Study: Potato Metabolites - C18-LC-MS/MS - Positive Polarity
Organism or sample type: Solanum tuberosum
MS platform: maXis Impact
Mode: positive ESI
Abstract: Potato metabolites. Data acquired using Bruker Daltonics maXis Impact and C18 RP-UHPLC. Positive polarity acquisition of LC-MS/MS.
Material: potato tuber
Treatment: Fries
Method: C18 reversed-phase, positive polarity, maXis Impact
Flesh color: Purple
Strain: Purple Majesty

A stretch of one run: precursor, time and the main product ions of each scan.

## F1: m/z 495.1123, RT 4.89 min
abundant (25-100%) | 111.0400 147.0425 167.0341 209.0462 293.1034 317.0659 333.0569 373.0235 391.0323 409.0454 410.0503
less abundant (5-25%) | 95.0500 119.0464 124.9916 148.0483 152.0724 182.9924 233.0391 252.1110 277.0396 289.0281 295.0481 308.1425 317.1524 318.0753 331.0430 334.0735 417.1549

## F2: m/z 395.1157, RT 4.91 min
abundant (25-100%) | 119.0482 139.0381 147.0431 167.0334
less abundant (5-25%) | 83.0463 84.0404 95.0636 103.0552 123.0593 132.0839 132.1090 138.1296 149.0676 162.0210 163.0425 168.0413 174.0733 176.0686 181.1038 194.0730 212.1008 215.1156 224.1344 247.1492 249.1005 264.1248 265.1491 337.1432

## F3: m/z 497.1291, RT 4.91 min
abundant (25-100%) | 147.0430 163.0415 167.0339 185.0131 209.0434 317.0637 373.0185 391.0400 409.0608
less abundant (5-25%) | 85.0258 109.0267 132.9582 148.0451 152.9895 203.0693 204.1077 214.0876 242.1371 277.0385 292.1704 295.0523 301.1221 318.1820 333.0742 347.0460 434.2167 481.7299 495.2500

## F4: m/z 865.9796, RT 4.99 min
abundant (25-100%) | 129.1031 147.0446 293.0997 317.0631 864.4710 865.9786
less abundant (5-25%) | 185.1658 200.1603 213.1589 228.1339 229.1302 230.0739 276.1697 302.1341 326.1679 331.0767 358.1755 363.2126 378.2102 379.2248 456.2879 479.1165 568.3223 687.8848 743.4149 743.9110 759.8972 792.4586

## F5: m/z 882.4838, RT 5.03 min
abundant (25-100%) | 882.4842
low abundance (0-5%) | 111.0458 147.0438 195.0789 287.1350 293.1013 317.0664 331.0872 437.2002 479.1149 654.2178 866.4925 867.4813 880.3193

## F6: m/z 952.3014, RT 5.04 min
abundant (25-100%) | 147.0444 293.1023 317.0661
less abundant (5-25%) | 148.0476 151.0384 209.0446 294.1052 301.0699 318.0680 319.0793 331.0810 332.0833 335.0762 479.1165 480.1212 771.2089 772.2142 787.2228 933.2679 949.2686
low abundance (0-5%) | 167.0348 177.0522 315.0492 333.0853 786.2421 934.2718 935.2646 950.2734

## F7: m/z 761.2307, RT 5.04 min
abundant (25-100%) | 147.0435 249.0394 293.1014
less abundant (5-25%) | 148.0478 169.0492 213.0881 250.0402 275.0918 294.1020 317.0656 411.0919 469.1314 622.0355
low abundance (0-5%) | 145.0490 173.0633 187.0762 229.0834 257.0813 289.0655 412.0923 470.1394

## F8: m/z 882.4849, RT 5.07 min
abundant (25-100%) | 882.4838
less abundant (5-25%) | 147.0442 317.0656
low abundance (0-5%) | 114.1096 129.0553 148.0478 155.0465 167.0351 224.1166 257.1209 265.0778 293.1029 318.0684 319.0797 331.0831 479.1153 497.1963 576.2350 663.3376 730.4421 771.2087 797.9292 837.1200 867.4846 875.7492 880.2421 880.4351 880.4562

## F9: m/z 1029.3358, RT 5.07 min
abundant (25-100%) | 147.0429 245.0926 293.1005 317.0636 395.1216 413.1338
less abundant (5-25%) | 148.0450 185.0947 213.0891 246.0950 255.0731 259.1161 301.1049 316.2192 318.0686 331.0792 396.1408 414.1195 417.0758 479.1089 535.3015 557.1705 558.1617 559.2414 771.2143 772.2200 933.2663 1000.3394

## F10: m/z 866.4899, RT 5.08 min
abundant (25-100%) | 866.4894
low abundance (0-5%) | 147.0432 317.0673

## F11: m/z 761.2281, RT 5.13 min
abundant (25-100%) | 147.0434 249.0396 293.1023
less abundant (5-25%) | 111.0433 148.0459 205.0473 213.0903 250.0441 289.0646 317.0670 411.0919 412.0914 622.0330
low abundance (0-5%) | 111.0673 112.1091 165.0773 167.0340 173.0590 187.0759 203.1102 207.1756 223.0619 257.0904 276.0882 294.1031 406.1898 479.1227 579.2695

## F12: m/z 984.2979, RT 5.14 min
abundant (25-100%) | 147.0437 167.0334 185.0446 293.1021
less abundant (5-25%) | 148.0465 213.0884 231.1019 257.0789 275.0909 294.1046
low abundance (0-5%) | 111.0433 168.0356 169.0491 186.0450 295.1065 455.1561

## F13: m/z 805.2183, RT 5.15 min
abundant (25-100%) | 147.0436 293.1015
less abundant (5-25%) | 148.0484 167.0338 173.0641 177.0549 185.0435 187.0751 213.0892 275.0920 294.1054 317.0631 455.1585
low abundance (0-5%) | 141.0536 148.0730 165.0550 168.0327 169.0455 178.0545 214.0971 231.1030 257.0803 295.1095 331.0798

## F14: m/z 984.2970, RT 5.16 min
abundant (25-100%) | 147.0435 185.0454 275.0905 293.1014
less abundant (5-25%) | 148.0451 167.0340 173.0648 213.0885 249.0385 276.0979 294.1044 317.0642 331.0836 347.0734
low abundance (0-5%) | 107.0462 111.0437 141.0493 165.0510 169.0486 201.0571 215.0697 231.1047 257.0798 295.1060 315.0505 318.0730 411.0906 479.1122

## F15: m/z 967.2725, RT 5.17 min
abundant (25-100%) | 147.0433 167.0332 177.0554 185.0439 293.1014 317.0666 318.0666 323.1117
less abundant (5-25%) | 145.0272 148.0480 168.0358 178.0577 193.0484 201.0539 213.0897 223.0598 231.1039 243.1002 275.0903 294.1078 319.0768 324.1141 329.0965 385.0940 479.1147 480.1186 771.2144 933.2679

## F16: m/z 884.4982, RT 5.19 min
abundant (25-100%) | 882.4785 884.4953
less abundant (5-25%) | 317.0651 318.0734
low abundance (0-5%) | 80.0549 147.0433 201.0428 271.0600 277.1194 293.1009 293.1942 294.0855 297.1192 298.1071 329.0623 517.2498 542.1782 558.1416 592.2339 633.4272 638.2455 668.4684 669.2552 781.8519 830.4312 848.9491 864.4728 881.4821

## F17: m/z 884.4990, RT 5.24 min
abundant (25-100%) | 884.4989
low abundance (0-5%) | 147.0428 317.0637 866.4894 867.4892 880.4976 881.5042 882.4847

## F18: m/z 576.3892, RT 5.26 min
abundant (25-100%) | 576.3879
less abundant (5-25%) | 99.0418 106.0622 112.0902 123.0924 140.0313 147.0438 169.0526 184.9910 185.1600 225.1148 253.0758 281.1690 283.1662 293.0987 295.1415 317.0652 332.1404 343.9718 366.1290 408.7307 411.1381 417.7401 418.1994 445.1971 456.1788 471.7706 574.3770

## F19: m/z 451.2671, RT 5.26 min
abundant (25-100%) | 147.0433 414.3350 415.3381
less abundant (5-25%) | 85.0292 105.0673 119.0527 121.0274 133.0696 135.0667 148.0740 163.0831 168.0825 168.1031 190.0992 206.0893 226.1363 256.1493 266.1581 277.1227 287.0540 297.1447 315.6855 342.1370 358.1528 396.3300 397.3364 412.3135 416.3506

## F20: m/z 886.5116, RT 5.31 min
abundant (25-100%) | 147.0437 884.4948 886.5104
less abundant (5-25%) | 115.0525 145.0543 147.0807 148.0537 164.0443 167.0297 178.1006 183.1082 229.1451 271.0607 271.2048 293.0984 317.0679 318.0722 389.0822 409.1567 648.2401 685.6967 723.4991 724.1427 850.8152 872.3627 882.4081 882.4892 883.4999

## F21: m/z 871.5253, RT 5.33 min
abundant (25-100%) | 867.4883 868.5012 869.5056 871.5229
less abundant (5-25%) | 317.0645
low abundance (0-5%) | 147.0453 293.1008 869.6801

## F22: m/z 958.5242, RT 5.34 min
abundant (25-100%) | 317.0654
less abundant (5-25%) | 111.0447 135.0459 137.0636 145.0511 147.0474 197.0897 286.1391 293.1013 294.1039 387.2025 389.1882 471.2383 479.1142 488.2862 493.2338 507.1154 541.2199 601.3226 625.1672 760.4068 801.2251 809.2753 862.4546 884.5679 933.2789 955.2238 958.5156

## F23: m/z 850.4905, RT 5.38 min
abundant (25-100%) | 850.4899
low abundance (0-5%) | 850.7022

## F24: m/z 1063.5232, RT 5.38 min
abundant (25-100%) | 429.2973 737.4064 883.4639 884.4686
less abundant (5-25%) | 125.0963 129.0515 145.0458 147.0438 147.0633 287.1934 293.1005 317.0639 393.2726 411.2882 412.2887 430.3005 573.3327 575.3554 591.3487 719.3973 738.4115 771.2214 865.4536 866.4548 885.4723 933.2692 1050.4827
low abundance (0-5%) | 305.1922

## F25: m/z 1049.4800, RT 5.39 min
abundant (25-100%) | 1049.4767
less abundant (5-25%) | 147.0430 273.1214 293.1013 415.3167
low abundance (0-5%) | 129.0532 145.0484 148.0426 181.1021 185.1066 205.0915 253.1948 271.2120 294.0942 301.0701 302.1419 303.1373 317.0618 318.1411 344.1700 397.3081 417.0963 417.3339 429.2954 571.1323 644.2938 771.2032 1047.2787

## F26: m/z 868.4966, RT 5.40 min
abundant (25-100%) | 866.4824 868.4973
low abundance (0-5%) | 147.0423 317.0622 864.4803 865.4763

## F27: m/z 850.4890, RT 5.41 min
abundant (25-100%) | 850.4885
less abundant (5-25%) | 177.0525 317.0653
low abundance (0-5%) | 95.0475 134.0671 144.0661 147.0439 148.0470 159.0934 163.0668 194.0646 255.1558 266.1239 293.0995 295.1078 297.1756 318.0648 323.1072 329.0884 358.0878 520.2064 544.2250 673.3775 771.2168 778.2816 798.3846 817.2313 847.3610

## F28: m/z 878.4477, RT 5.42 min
abundant (25-100%) | 878.4453
less abundant (5-25%) | 86.0994 107.0550 145.0534 147.0428 155.0727 163.1202 165.0534 195.1091 226.1647 229.0866 293.1015 317.0623 358.1003 369.1429 376.2101 448.1704 469.1454 479.1248 530.3320 577.1433 613.2491 646.6224 711.2346 799.7054 800.2734 839.0198 841.4636

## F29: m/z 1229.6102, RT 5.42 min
abundant (25-100%) | 147.0420 273.1837 291.1939 293.1014 317.0618 397.3065 415.3152 416.3190 433.3299 869.4794
less abundant (5-25%) | 157.0973 157.1346 249.1273 271.1985 292.1976 317.8705 398.3085 399.3263 434.3330 451.3355 455.1673 479.1201 610.1559 871.4873 933.2486 934.2552 1032.5175 1082.0100

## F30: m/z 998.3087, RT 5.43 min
abundant (25-100%) | 147.0425 293.1004
less abundant (5-25%) | 148.0477 169.0491 213.0909 231.0999 257.0793 275.0907 289.0716 294.1047 315.0488 333.0569 357.0593 455.1512
low abundance (0-5%) | 107.0472 119.0465 187.0709 229.0803 251.0888 295.1070 334.0619

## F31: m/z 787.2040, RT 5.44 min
abundant (25-100%) | 147.0429 293.1003
less abundant (5-25%) | 129.0497 148.0461 148.0867 187.0725 213.0904 257.0830 294.1006 315.0483 317.0712 318.0591 331.0755 333.0616
low abundance (0-5%) | 91.0582 113.1045 131.0569 167.0289 169.0502 185.0983 229.0769 231.0986 275.0898 357.0563 399.1499 425.0835 479.1208 783.2275

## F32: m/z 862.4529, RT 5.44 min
abundant (25-100%) | 862.4529
low abundance (0-5%) | 95.0476 117.0763 134.0443 145.0488 147.0437 165.0874 183.1745 185.0929 207.1138 213.0960 227.1140 293.1031 304.1368 310.1933 317.0639 329.0800 329.1755 335.0711 356.2357 476.2314 631.1068 652.6186 707.2811 718.2802 757.8174 826.2210 859.3662

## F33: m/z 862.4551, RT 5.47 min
abundant (25-100%) | 862.4551
less abundant (5-25%) | 91.0584 110.0718 138.0614 145.0601 147.0449 160.0751 177.0536 183.1480 187.0706 213.0925 223.0474 261.1275 283.1322 293.1041 295.0948 317.0582 325.1841 331.0874 342.2068 375.2519 411.0788 461.6793 558.8592 593.1860 677.7834 779.7720 859.3461

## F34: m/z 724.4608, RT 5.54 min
abundant (25-100%) | 724.4615
less abundant (5-25%) | 317.0637 622.0268 722.4453
low abundance (0-5%) | 86.0630 104.0727 127.0369 136.0724 147.0432 164.0722 177.0489 185.0953 186.1229 199.1188 293.1000 300.2218 312.0954 317.1954 372.1735 383.2237 386.0678 388.1615 437.4949 474.1602 508.1486 529.1861 579.3218 640.3663

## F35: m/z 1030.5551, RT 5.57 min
abundant (25-100%) | 1030.5554
less abundant (5-25%) | 1028.5406
low abundance (0-5%) | 138.0533 173.0997 231.0996 234.0957 237.0835 284.1305 293.0999 317.0623 328.0955 389.2389 412.1037 419.1225 493.2003 499.1884 673.6753 692.3405 757.1747 771.2159 890.4492 908.4161 1025.9636 1026.1611 1026.5732 1027.4346 1027.6111 1028.2793

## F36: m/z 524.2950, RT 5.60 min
abundant (25-100%) | 398.3421 399.3468
less abundant (5-25%) | 85.0296 127.0342 129.0531 145.0495 147.0624 383.3281 396.3225 400.3490
low abundance (0-5%) | 94.0715 97.0301 101.0564 111.0435 123.0526 134.0563 148.0666 165.0721 171.9792 225.0788 317.0655 321.6553 342.2946 384.3323 425.4271 444.7348 510.1228 522.2172

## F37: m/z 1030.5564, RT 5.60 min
abundant (25-100%) | 1030.5549
less abundant (5-25%) | 85.0330 95.0848 111.0882 163.0551 168.0669 169.1384 205.0944 222.1323 226.1570 255.2036 317.0668 318.0689 361.1440 369.1800 383.3251 402.3415 412.1462 425.7060 488.2451 498.1805 628.2678 696.5848 811.9297 836.3715 988.9755 1026.5332 1028.5413

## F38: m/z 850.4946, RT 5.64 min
abundant (25-100%) | 850.4940
low abundance (0-5%) | 848.4766

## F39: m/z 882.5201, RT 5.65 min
abundant (25-100%) | 882.5168
less abundant (5-25%) | 293.0969
low abundance (0-5%) | 83.0517 127.0550 129.0609 168.1109 171.0798 177.1335 179.1012 189.1328 235.1670 296.0475 317.0734 332.0804 401.2123 411.2999 574.3037 648.3419 703.8411 791.7854 866.4755 867.4795 873.8792 880.3759 880.4786 880.5279 880.5975 880.8465

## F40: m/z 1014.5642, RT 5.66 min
abundant (25-100%) | 1012.5461 1014.5611
less abundant (5-25%) | 317.0635 868.5015 869.5135 870.5061
low abundance (0-5%) | 95.0151 126.0663 129.0530 145.0507 147.0439 147.1140 163.0629 183.1512 184.0970 264.1120 293.1015 294.1057 319.0933 325.1055 425.2676 479.1268 771.2164 772.2133 866.5224 917.4648 933.2621 963.8204

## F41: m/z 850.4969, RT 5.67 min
abundant (25-100%) | 850.4984

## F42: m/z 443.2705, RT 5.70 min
abundant (25-100%) | 398.3417 399.3452
low abundance (0-5%) | 85.0293 129.0536 400.3475

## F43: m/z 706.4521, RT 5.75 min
abundant (25-100%) | 706.4500
less abundant (5-25%) | 704.4360
low abundance (0-5%) | 129.0518 226.1101 271.2040 321.0355 577.3604 617.2333

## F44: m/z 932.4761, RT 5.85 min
abundant (25-100%) | 317.0644 932.4750
less abundant (5-25%) | 318.0697 479.1189 771.2165 772.2112

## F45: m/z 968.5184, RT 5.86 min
abundant (25-100%) | 964.5409 965.5389 968.5195
less abundant (5-25%) | 99.0813 147.0446 147.1186 293.0965 301.1666 309.1253 317.0657 319.0762 325.1152 771.2100 852.4971 966.5207
low abundance (0-5%) | 84.0731 163.0621 167.0999 173.1284 257.0696 281.1387 297.0504 331.1567 607.7893 854.4435 867.4947 898.1375 967.0008

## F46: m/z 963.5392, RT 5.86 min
abundant (25-100%) | 963.5399
less abundant (5-25%) | 317.0668
low abundance (0-5%) | 118.0858 120.0788 124.0848 130.0509 144.0836 147.0383 163.0627 208.1124 211.1785 291.0564 293.0973 318.0652 319.1817 325.1140 345.0554 374.1655 380.3243 531.1411 568.7035 625.2661 638.3403 771.2152 891.4106 941.7613 951.8073 961.5142

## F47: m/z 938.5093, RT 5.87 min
abundant (25-100%) | 938.5079
less abundant (5-25%) | 317.0619 894.5125
low abundance (0-5%) | 85.0825 131.0596 145.0695 147.0392 159.0380 189.0744 293.0884 316.0315 318.0680 319.0740 335.1224 380.3304 398.3384 480.1157 784.9398 841.9575 868.5069 877.5203 895.5148 896.5113 897.5159 934.2516 935.2599 935.4871 936.4900

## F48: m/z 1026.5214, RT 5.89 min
abundant (25-100%) | 1026.5249
less abundant (5-25%) | 84.0859 86.0961 127.1109 147.0704 155.0785 227.1589 229.1510 231.1747 265.0787 317.0717 357.1985 376.2738 389.2075 415.3088 426.2148 480.1203 504.1956 650.3852 746.4019 857.3811 869.4935 987.8314 1002.5279 1022.0273 1022.3324 1024.5090 1024.9957

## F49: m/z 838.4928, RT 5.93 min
abundant (25-100%) | 838.4937
low abundance (0-5%) | 111.0422 113.0755 136.0738 145.0488 145.1150 149.1516 150.1318 178.0343 221.1379 234.1385 264.1862 293.1024 301.2148 317.0700 324.1317 355.2437 413.1524 418.2441 429.1554 465.1346 467.6552 501.0565 552.1637 655.2862 742.3882 753.2303 835.4272

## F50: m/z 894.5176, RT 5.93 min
abundant (25-100%) | 894.5164
low abundance (0-5%) | 107.0865 110.9207 136.0715 139.0682 147.0413 163.0620 193.0108 201.1584 226.1512 280.1164 315.1770 406.2502 409.7403 412.8331 423.1994 543.4982 562.2452 563.1698 589.3052 589.3390 622.3665 705.3399 793.6158 819.4208 891.5956 891.9798 892.4961

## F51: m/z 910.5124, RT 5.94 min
abundant (25-100%) | 129.0996 910.5151
less abundant (5-25%) | 84.0842 86.0962 141.1063 145.0472 147.0411 147.1139 148.0463 184.0780 213.0888 230.1143 241.1607 263.1369 272.1570 293.0948 345.1750 413.1962 419.2899 420.2594 463.1470 479.1254 526.2772 663.3887 880.2150 880.2740 907.3265 908.5226
